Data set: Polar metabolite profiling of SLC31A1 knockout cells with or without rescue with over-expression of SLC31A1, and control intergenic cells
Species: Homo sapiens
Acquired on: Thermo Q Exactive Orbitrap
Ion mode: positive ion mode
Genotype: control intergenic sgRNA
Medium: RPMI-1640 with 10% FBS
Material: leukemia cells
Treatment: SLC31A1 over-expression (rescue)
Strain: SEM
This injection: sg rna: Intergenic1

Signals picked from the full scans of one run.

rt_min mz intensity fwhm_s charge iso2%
9.05 132.102 1.2e7 17 1 -
9.05 114.091 3.9e6 6 1 -
9.13 265.112 9.7e6 35 - -
9.16 170.058 5.7e7 14 1 -
9.16 84.044 1.0e7 6 - -
9.18 348.071 4.0e6 14 1 -
9.21 146.093 1.1e7 14 1 3
9.24 173.056 1.4e7 14 1 -
9.24 126.022 7.9e6 5 - -
9.24 169.058 3.8e6 14 - -
9.26 84.044 2.1e7 11 1 -
9.26 171.076 2.1e7 16 1 -
9.26 101.071 7.7e6 14 1 -
9.26 74.096 6.0e6 10 - -
9.29 147.076 6.1e8 16 1 1
9.29 130.050 4.3e8 16 1 1
9.29 664.117 1.7e7 16 1 6
9.32 148.073 4.7e6 14 - -
9.37 126.022 3.4e7 13 1 5
9.40 83.060 5.4e6 30 - -
9.40 123.055 4.4e6 34 1 -
9.42 130.159 2.2e7 26 - -
9.45 133.061 6.3e7 10 1 1
9.45 104.071 2.1e7 6 - -
9.45 165.088 9.0e6 19 - -
9.45 87.055 4.5e6 11 - -
9.45 361.183 4.3e6 13 1 -
9.48 155.043 4.2e6 11 1 -
9.50 90.055 1.0e7 13 1 -
9.56 74.096 6.6e6 18 - -
9.58 104.071 3.5e7 11 1 -
9.58 118.086 1.2e7 18 1 -
9.58 86.060 5.3e6 14 1 -
9.58 87.044 5.3e6 14 1 -
9.58 355.069 4.1e6 18 - -
9.64 132.102 1.3e7 21 1 -
9.66 106.050 7.2e6 6 1 -
9.69 399.145 4.2e7 13 1 4
9.69 131.118 2.0e7 21 1 -
9.69 114.091 1.1e7 16 1 -
